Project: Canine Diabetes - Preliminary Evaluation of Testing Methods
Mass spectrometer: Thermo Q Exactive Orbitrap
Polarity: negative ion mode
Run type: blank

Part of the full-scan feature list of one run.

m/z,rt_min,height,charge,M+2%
118.0160,0.05,1.0e7,-,-
136.0265,0.05,3.3e6,-,-
117.0208,0.05,2.4e6,-,-
112.0153,0.05,2.1e6,1,-
116.0256,0.05,1.9e6,-,-
108.0315,0.05,1.7e6,-,-
111.0313,0.05,1.3e6,-,-
131.0364,0.05,1.2e6,-,-
142.0159,0.05,9.2e5,-,-
141.0207,0.05,8.4e5,-,-
109.0156,0.05,7.6e5,-,-
128.0101,0.05,7.5e5,-,-
130.0411,0.05,6.5e5,-,-
154.9425,0.05,6.0e5,-,-
120.0205,0.05,5.2e5,-,-
133.0269,0.05,4.9e5,-,-
108.0204,0.05,4.4e5,-,-
143.0362,0.05,3.5e5,-,-
126.0313,0.05,3.3e5,-,-
122.0473,0.05,2.5e5,-,-
119.0251,0.05,2.4e5,-,-
124.0153,0.05,1.9e5,-,-
107.0363,0.05,1.3e6,-,-
135.0426,0.05,1.1e6,-,-
161.0218,0.05,1.0e6,-,-
120.0317,0.05,8.5e5,-,-
145.0269,0.05,6.8e5,-,-
121.0157,0.05,5.3e5,-,-
119.0364,0.05,4.5e5,-,-
135.0315,0.05,3.7e5,-,-
110.0360,0.05,3.2e5,-,-
90.0094,0.05,3.2e5,-,-
134.0474,0.05,3.0e5,-,-
121.0521,0.05,3.0e5,-,-
134.0361,0.05,2.8e5,-,-
144.0316,0.05,2.8e5,-,-
133.0520,0.05,2.7e5,-,-
200.0439,0.05,2.5e5,-,-
188.0327,0.05,2.3e5,-,-
126.9361,0.05,2.2e5,-,-
146.0473,0.05,2.2e5,-,-
163.0626,0.05,2.0e5,-,-
83.0358,0.05,2.0e5,-,-
158.0472,0.05,1.9e5,-,-
124.0517,0.05,1.9e5,-,-
149.0582,0.05,1.8e5,-,-
203.9370,0.05,1.8e5,-,-
199.0486,0.05,1.8e5,-,-
82.0406,0.05,1.7e5,-,-
148.0266,0.05,1.7e5,-,-
184.0377,0.05,1.7e5,-,-
112.9856,0.06,1.7e7,-,-
106.0410,0.06,3.3e6,-,-
93.0204,0.06,1.6e6,-,-
82.9537,0.06,1.2e6,-,-
854.5919,0.06,6.5e5,1,-
163.9083,0.06,5.7e5,-,-
109.0407,0.06,5.3e5,-,-
802.5607,0.06,4.8e5,1,-
134.8947,0.06,4.1e5,-,-
165.9060,0.06,4.0e5,-,-
174.8872,0.06,3.9e5,-,-
84.9508,0.06,3.7e5,-,-
165.0412,0.06,3.3e5,-,-
384.9354,0.06,3.1e5,-,-
828.5760,0.06,2.6e5,-,-
123.9021,0.06,2.5e5,-,-
149.9945,0.06,2.4e5,-,-
94.0044,0.06,2.4e5,-,-
116.9286,0.06,1.3e7,-,-
144.9235,0.06,2.8e6,-,-
100.9334,0.06,2.6e6,-,-
180.9731,0.06,2.0e6,-,-
248.9605,0.06,1.9e6,-,-
117.9287,0.06,1.4e6,-,-
173.9262,0.06,1.3e6,-,-
129.9364,0.06,1.2e6,-,-
184.9160,0.06,9.2e5,-,-
316.9478,0.06,8.8e5,-,-
115.9208,0.06,6.8e5,-,-
114.9339,0.06,5.9e5,-,-
146.9233,0.06,4.5e5,-,-
163.8976,0.06,3.6e5,-,-
109.9860,0.06,3.5e5,-,-
118.9272,0.06,3.0e5,-,-
99.9256,0.06,2.5e5,-,-
194.9242,0.06,1.9e5,-,-
129.9758,0.06,1.7e5,-,-
252.9033,0.06,1.7e5,-,-
190.9285,0.07,3.0e6,1,16
146.9387,0.07,1.8e6,-,-
258.9157,0.07,6.8e5,-,-
132.8680,0.07,4.9e5,-,-
326.9034,0.07,4.9e5,-,-
134.8655,0.07,4.7e5,-,-
394.8907,0.07,3.5e5,-,-
310.9311,0.07,2.9e5,-,-
102.9488,0.07,2.4e5,-,-
188.9332,0.07,2.2e5,-,-
128.9597,0.07,2.0e5,-,-
